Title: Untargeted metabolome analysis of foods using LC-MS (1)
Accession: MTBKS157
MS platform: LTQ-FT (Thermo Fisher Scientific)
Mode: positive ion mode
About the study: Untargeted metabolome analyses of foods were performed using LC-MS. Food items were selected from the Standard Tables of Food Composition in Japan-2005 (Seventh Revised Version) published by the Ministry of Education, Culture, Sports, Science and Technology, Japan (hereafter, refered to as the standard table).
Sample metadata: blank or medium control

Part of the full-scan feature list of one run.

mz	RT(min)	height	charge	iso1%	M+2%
963.528	73.20	2.2e4	-	-	-
480.811	73.20	2.2e4	-	-	-
517.344	73.20	2.2e4	-	-	-
559.884	73.20	2.1e4	-	-	-
480.170	73.20	2.1e4	-	-	-
844.082	73.20	2.0e4	-	-	-
957.124	73.20	1.8e4	-	-	-
605.089	73.20	1.8e4	-	-	-
750.983	73.20	1.8e4	-	-	-
747.863	73.20	1.8e4	-	-	-
450.785	73.20	1.7e4	-	-	-
460.370	73.20	1.5e4	-	-	-
449.378	73.20	1.5e4	-	-	-
847.131	73.20	1.4e4	-	-	-
253.094	73.20	1.2e4	-	-	-
253.105	73.20	6.8e3	-	-	-
253.101	73.20	6.7e3	-	-	-
254.088	73.23	2.9e5	1	22	-
964.820	73.23	1.0e5	-	-	-
962.241	73.23	9.8e4	-	-	-
967.413	73.23	8.5e4	-	-	-
517.716	73.23	8.4e4	-	-	-
677.018	73.23	7.6e4	-	-	-
959.675	73.23	7.5e4	-	-	-
673.219	73.23	6.3e4	-	-	-
516.972	73.23	6.0e4	-	-	-
675.746	73.23	6.0e4	-	-	-
253.079	73.23	5.6e4	1	25	24
839.162	73.23	5.0e4	-	-	-
610.566	73.23	4.9e4	-	-	-
1122.355	73.23	4.7e4	-	-	-
613.807	73.23	4.2e4	-	-	-
613.689	73.23	4.2e4	-	-	-
483.070	73.23	3.8e4	-	-	-
674.480	73.23	3.5e4	-	-	-
960.956	73.23	3.2e4	-	-	-
841.123	73.23	3.2e4	-	-	-
482.099	73.23	3.0e4	-	-	-
561.632	73.23	2.8e4	-	-	-
519.584	73.23	2.7e4	2	70	-
845.073	73.23	2.6e4	-	-	-
450.503	73.23	2.5e4	-	-	-
789.173	73.23	2.4e4	-	-	-
450.221	73.23	2.2e4	-	-	-
394.595	73.23	2.0e4	-	-	-
448.538	73.23	1.9e4	-	-	-
448.259	73.23	1.8e4	-	-	-
564.273	73.23	1.7e4	-	-	-
449.940	73.23	1.7e4	-	-	-
451.067	73.23	1.7e4	-	-	-
552.423	73.23	1.5e4	-	-	-
516.725	73.23	1.5e4	-	-	-
422.794	73.23	1.4e4	-	-	-
163.835	73.23	1.3e4	-	-	-
253.096	73.23	1.3e4	-	-	-
253.072	73.23	9.1e3	-	-	-
789.196	73.26	2.0e4	-	-	-
516.230	73.26	1.6e4	-	-	-
502.213	73.26	9.2e3	-	-	-
253.074	73.26	6.5e3	-	-	-
253.070	73.26	6.2e3	-	-	-
163.840	73.29	1.1e4	-	-	-
253.095	73.29	6.7e3	-	-	-
253.097	73.32	8.2e3	-	-	-
253.108	73.32	6.5e3	-	-	-
690.535	73.45	9.6e3	-	-	-
789.181	73.45	6.2e3	-	-	-
391.284	73.48	9.5e3	-	-	-
324.207	73.48	6.5e3	-	-	-
341.250	73.61	6.5e3	-	-	-
535.838	73.70	1.9e4	-	-	-
343.266	73.77	7.4e3	-	-	-
341.250	73.77	7.3e3	-	-	-
364.269	73.91	9.1e3	-	-	-
408.277	73.94	6.4e3	-	-	-
324.207	73.97	7.9e3	-	-	-
535.838	74.04	8.9e3	-	-	-
346.258	74.07	8.0e3	1	29	-
324.207	74.17	8.7e3	-	-	-
343.266	74.24	7.8e3	-	-	-
364.269	74.27	1.2e4	-	-	-
535.838	74.34	1.9e4	-	-	-
512.272	74.34	7.1e3	-	-	-
199.988	74.34	6.8e3	-	-	-
346.258	74.53	8.9e3	1	18	-
535.838	74.57	2.8e4	-	-	-
254.089	74.57	8.9e3	-	-	-
343.266	74.63	8.6e3	-	-	-
408.277	74.70	6.8e3	-	-	-
324.207	74.84	6.8e3	-	-	-
346.258	75.00	8.7e3	1	25	-
327.271	75.11	5.9e3	-	-	-
343.266	75.18	8.7e3	-	-	-
311.221	75.25	5.9e3	-	-	-
343.266	75.42	9.1e3	1	30	-
346.258	75.49	1.0e4	-	-	-
324.207	75.52	8.9e3	1	32	-
364.269	75.56	1.2e4	-	-	-
408.277	75.56	7.9e3	-	-	-
311.221	75.56	6.0e3	1	26	-
346.259	75.66	1.0e4	1	27	-
324.207	75.66	8.3e3	-	-	-
341.250	75.66	8.1e3	-	-	-
343.266	75.73	1.0e4	1	23	-
373.240	75.73	6.3e3	-	-	-
343.266	75.83	1.0e4	-	-	-
359.261	75.93	6.6e3	1	24	-
341.250	75.96	7.4e3	-	-	-
324.207	76.00	7.6e3	-	-	-
343.266	76.13	8.8e3	1	27	-
535.838	76.20	1.9e4	-	-	-
512.272	76.20	1.1e4	-	-	-
199.988	76.20	6.6e3	-	-	-
364.269	76.30	1.2e4	-	-	-
341.250	76.30	8.2e3	-	-	-
343.266	76.33	1.0e4	-	-	-
346.258	76.41	8.9e3	-	-	-
535.838	76.41	6.1e3	-	-	-
341.250	76.65	7.7e3	-	-	-
376.287	76.65	7.1e3	-	-	-
311.221	76.65	6.8e3	-	-	-
327.271	76.65	6.0e3	1	29	-
364.269	76.69	1.6e4	-	-	-
876.531	76.76	8.2e3	1	45	-
327.271	76.97	6.4e3	1	20	-
832.504	77.00	1.4e4	1	38	-
327.271	77.10	7.8e3	1	16	-
788.478	77.17	1.4e4	1	46	17
359.261	77.17	8.1e3	-	-	-
253.086	77.21	1.7e4	-	-	-
373.240	77.28	6.4e3	-	-	-
341.250	77.32	9.5e3	-	-	-
324.207	77.35	8.0e3	-	-	-
744.453	77.39	1.5e4	1	40	13
343.266	77.42	1.4e4	1	18	-
311.221	77.45	7.8e3	-	-	-
376.287	77.45	6.4e3	-	-	-
426.288	77.49	6.5e3	-	-	-
343.266	77.56	1.1e4	1	26	-
364.269	77.59	1.9e4	-	-	-
700.427	77.63	9.7e3	1	34	-
376.287	77.66	6.6e3	-	-	-
253.086	77.69	1.2e4	1	22	-
324.207	77.73	7.4e3	1	24	-
426.288	77.76	6.0e3	-	-	-
656.400	77.83	5.9e3	1	44	-
343.266	77.86	1.4e4	-	-	-
378.285	77.90	6.2e3	-	-	-
535.838	78.00	1.9e4	-	-	-
253.086	78.00	1.4e4	-	-	-
408.277	78.11	7.5e3	-	-	-
391.284	78.18	1.1e4	1	27	-
311.221	78.25	7.5e3	-	-	-
341.250	78.28	1.0e4	-	-	-
373.240	78.28	6.1e3	-	-	-
324.207	78.32	8.5e3	1	27	-
327.271	78.32	8.1e3	-	-	-
343.266	78.38	1.3e4	-	-	-
253.086	78.38	1.2e4	-	-	-
364.269	78.46	1.5e4	1	24	-
346.258	78.49	9.8e3	1	22	-
376.287	78.52	8.1e3	1	21	-
408.277	78.52	7.5e3	-	-	-
324.207	78.62	7.0e3	-	-	-
327.271	78.62	6.9e3	-	-	-
373.240	78.62	5.8e3	-	-	-
324.207	78.76	8.5e3	1	22	-
426.288	78.76	6.3e3	-	-	-
311.221	78.83	7.8e3	-	-	-
341.250	78.96	1.1e4	-	-	-
394.298	78.96	6.1e3	-	-	-
253.086	79.04	1.0e4	-	-	-
426.288	79.07	6.1e3	-	-	-
327.271	79.10	7.4e3	-	-	-
346.259	79.18	9.0e3	1	28	-
373.240	79.18	7.0e3	-	-	-
311.221	79.18	6.9e3	1	29	-
324.207	79.21	7.7e3	-	-	-
324.207	79.38	6.7e3	-	-	-
297.242	79.38	6.1e3	-	-	-
327.271	79.49	8.5e3	-	-	-
343.266	79.52	2.0e4	-	-	-
324.207	79.52	7.7e3	-	-	-
426.288	79.52	6.2e3	1	37	-
297.242	79.52	5.9e3	-	-	-
341.250	79.56	1.5e4	-	-	-
378.212	79.60	6.0e3	-	-	-
253.086	79.73	9.1e3	-	-	-
327.271	79.77	7.8e3	1	31	-
311.221	79.77	6.5e3	-	-	-
394.298	79.80	7.4e3	-	-	-
346.258	79.84	9.3e3	-	-	-
297.242	80.01	6.0e3	-	-	-
364.269	80.08	1.2e4	-	-	-
327.271	80.19	8.5e3	1	26	-
408.277	80.19	7.2e3	-	-	-
346.259	80.33	1.0e4	-	-	-
359.261	80.33	9.6e3	1	26	-
327.271	80.33	7.8e3	-	-	-
324.207	80.40	8.9e3	-	-	-
426.288	80.40	6.3e3	-	-	-
364.269	80.51	1.1e4	1	26	-
327.271	80.55	9.1e3	-	-	-
297.242	80.58	6.1e3	-	-	-
426.288	80.72	6.0e3	-	-	-
364.269	80.76	1.0e4	-	-	-
253.086	80.90	6.9e3	-	-	-
324.207	81.03	8.5e3	-	-	-
327.271	81.07	1.1e4	-	-	-
311.221	81.11	7.6e3	1	20	-
324.207	81.24	6.5e3	-	-	-
253.086	81.27	7.5e3	-	-	-
358.368	81.38	7.3e3	1	25	-
394.298	81.48	7.8e3	-	-	-
324.207	81.51	7.0e3	-	-	-
408.277	81.51	6.8e3	-	-	-
297.242	81.58	6.3e3	-	-	-
327.271	81.75	9.5e3	-	-	-
253.086	81.75	6.4e3	-	-	-
311.222	81.86	7.1e3	-	-	-
374.363	82.03	1.6e4	1	25	-
341.250	82.03	1.5e4	-	-	-
343.266	82.06	8.2e3	1	26	-
426.288	82.16	6.4e3	-	-	-
324.207	82.20	6.6e3	-	-	-
311.221	82.34	6.7e3	-	-	-
297.242	82.34	6.5e3	-	-	-
394.298	82.37	8.2e3	-	-	-
373.240	82.44	6.4e3	1	30	-
324.207	82.47	9.0e3	-	-	-
343.266	82.58	8.0e3	1	23	-
327.271	82.61	1.0e4	-	-	-
297.242	82.61	7.3e3	1	23	-
359.261	82.68	9.2e3	-	-	-
440.267	82.68	5.8e3	-	-	-
373.240	82.92	6.5e3	-	-	-
408.277	82.96	8.3e3	-	-	-
327.271	82.99	9.6e3	1	30	-
341.250	83.03	2.7e4	1	23	-
426.288	83.06	7.1e3	-	-	-
327.271	83.12	9.4e3	-	-	-
376.288	83.19	1.8e4	1	22	16
381.243	83.19	6.0e3	-	-	-
343.266	83.25	6.4e3	-	-	-
390.303	83.25	6.2e3	-	-	-
297.242	83.29	8.6e3	-	-	-
408.277	83.29	7.2e3	-	-	-
346.259	83.36	9.3e3	-	-	-
311.222	83.39	5.9e3	-	-	-
327.271	83.53	9.8e3	-	-	-
426.288	83.67	8.2e3	-	-	-
408.277	83.77	6.3e3	-	-	-
343.266	83.81	6.1e3	-	-	-
343.266	83.91	6.1e3	-	-	-
327.271	84.02	1.0e4	1	22	-
324.207	84.02	8.8e3	-	-	-
327.271	84.16	1.1e4	-	-	-
376.288	84.19	9.4e3	1	28	-
311.221	84.33	6.2e3	-	-	-
297.242	84.44	7.8e3	-	-	-
440.267	84.44	6.5e3	-	-	-
327.271	84.47	1.1e4	-	-	-
324.207	84.47	7.6e3	-	-	-
426.288	84.54	8.6e3	1	23	-
297.242	84.57	8.1e3	1	25	-
327.271	84.61	1.1e4	1	28	-
558.134	84.71	6.6e3	-	-	-
324.207	84.82	6.2e3	-	-	-
297.242	84.89	7.8e3	-	-	-
359.261	85.00	9.0e3	-	-	-
327.271	85.03	1.0e4	-	-	-
297.242	85.07	8.1e3	-	-	-
332.279	85.14	6.4e3	-	-	-
324.207	85.14	6.3e3	-	-	-
376.288	85.25	7.5e3	-	-	-
324.207	85.35	6.7e3	-	-	-
535.838	85.38	7.7e3	-	-	-
343.266	85.38	6.2e3	-	-	-
394.298	85.42	1.4e4	-	-	-
440.267	85.52	6.9e3	1	20	-
297.242	85.59	9.0e3	-	-	-
327.271	85.87	1.1e4	-	-	-
297.242	85.94	9.2e3	-	-	-
535.838	85.94	6.8e3	-	-	-
327.271	85.98	1.3e4	-	-	-
324.207	86.01	7.5e3	-	-	-
376.288	86.08	8.6e3	-	-	-
558.134	86.22	1.8e4	1	32	21
297.242	86.22	1.0e4	-	-	-
523.097	86.26	6.1e3	1	40	30
332.279	86.33	6.7e3	-	-	-
440.267	86.40	6.9e3	-	-	-
408.277	86.57	8.7e3	-	-	-
535.838	86.57	6.7e3	-	-	-
440.267	86.64	6.4e3	-	-	-
346.258	86.75	6.0e3	-	-	-
324.207	86.75	5.9e3	-	-	-
440.267	86.85	6.7e3	-	-	-
324.207	86.85	6.0e3	-	-	-
332.279	86.99	7.8e3	-	-	-
324.207	87.06	7.7e3	-	-	-
297.242	87.13	1.1e4	-	-	-
346.259	87.13	6.0e3	-	-	-
332.279	87.20	6.2e3	-	-	-
341.250	87.27	1.5e4	-	-	-
327.271	87.27	1.3e4	1	22	-
297.242	87.27	1.1e4	1	22	-
346.258	87.41	6.0e3	1	17	-
297.242	87.48	1.4e4	1	18	-
440.267	87.48	7.7e3	-	-	-
327.271	87.51	1.3e4	-	-	-
376.287	87.58	7.4e3	1	26	-
458.278	87.62	6.4e3	-	-	-
332.279	87.69	7.7e3	1	21	-
426.288	87.72	1.0e4	-	-	-
376.288	87.72	7.4e3	-	-	-
297.242	87.76	1.4e4	1	21	-
535.838	87.83	6.3e3	-	-	-
327.271	87.86	1.4e4	1	27	-
324.207	87.86	6.3e3	-	-	-
343.266	88.08	5.9e3	1	24	-
324.207	88.19	6.6e3	-	-	-
458.278	88.40	6.5e3	-	-	-
394.298	88.40	5.8e3	-	-	-
343.266	88.59	6.1e3	1	13	-
394.298	88.69	6.4e3	-	-	-
297.242	88.73	1.4e4	-	-	-
535.838	88.76	7.7e3	-	-	-
440.267	88.84	7.8e3	-	-	-
408.277	88.84	6.6e3	-	-	-
936.568	88.91	8.2e3	1	62	-
343.266	88.95	6.3e3	1	38	-
426.288	88.98	9.7e3	-	-	-
297.242	89.12	1.7e4	-	-	-
892.542	89.12	1.7e4	1	41	14
332.279	89.20	1.1e4	-	-	-
458.278	89.20	6.5e3	-	-	-
343.266	89.20	5.9e3	-	-	-
324.207	89.34	6.6e3	1	24	-
535.838	89.38	1.8e4	-	-	-
848.516	89.41	1.3e4	1	53	16
408.277	89.67	7.2e3	-	-	-
804.489	89.70	7.5e3	1	49	19
327.271	89.77	1.5e4	-	-	-
359.261	89.85	8.5e3	1	21	-
535.837	89.96	7.9e3	-	-	-
324.207	89.96	6.8e3	-	-	-
760.463	90.06	7.6e3	1	49	-
535.838	90.27	1.0e4	-	-	-
343.266	90.31	7.5e3	-	-	-
716.437	90.35	7.2e3	1	57	-
458.278	90.49	7.3e3	1	26	-
535.838	90.52	7.9e3	-	-	-
327.271	90.56	1.8e4	-	-	-
672.410	90.67	5.8e3	1	36	-
297.242	90.77	1.6e4	-	-	-
343.266	90.88	9.2e3	-	-	-
458.278	91.07	7.6e3	-	-	-
297.242	91.17	1.6e4	-	-	-
389.112	91.28	1.1e4	-	-	-
341.250	91.32	1.4e4	-	-	-
535.838	91.53	1.2e4	-	-	-
297.242	91.56	1.5e4	-	-	-
343.266	91.56	1.1e4	1	22	-
343.266	91.70	8.5e3	-	-	-
332.279	91.70	7.8e3	1	18	-
522.248	91.73	1.2e4	1	35	-
440.267	91.73	9.8e3	-	-	-
536.264	91.73	9.7e3	1	36	-
458.278	91.73	8.2e3	-	-	-
297.242	91.77	1.8e4	-	-	-
632.153	92.05	9.6e3	1	41	25
332.279	92.08	6.6e3	-	-	-
408.277	92.15	7.2e3	-	-	-
297.242	92.51	1.7e4	-	-	-
332.279	92.58	6.0e3	-	-	-
332.279	92.79	6.0e3	1	17	-
297.242	92.86	1.6e4	1	22	-
359.261	93.01	9.1e3	-	-	-
297.242	93.04	1.5e4	1	25	-
408.277	93.25	6.8e3	-	-	-
597.116	93.53	6.7e3	1	41	19
632.153	93.60	2.7e4	1	36	26
646.169	93.60	7.9e3	1	37	27
458.278	93.73	9.1e3	-	-	-
327.271	93.84	2.4e4	-	-	-
297.242	93.87	1.3e4	1	29	-
341.250	94.08	1.0e4	-	-	-
297.242	94.22	1.3e4	-	-	-
440.267	94.39	1.2e4	-	-	-
341.250	94.49	6.0e3	1	11	-
345.282	94.78	6.3e3	1	25	-
327.271	94.82	2.7e4	-	-	-
408.277	95.06	8.3e3	-	-	-
297.242	95.17	1.3e4	1	24	-
283.263	95.21	6.7e3	1	28	-
328.275	95.45	6.6e3	-	-	-
297.242	95.56	1.4e4	1	23	-
458.278	95.56	1.0e4	-	-	-
359.261	96.00	1.4e4	-	-	-
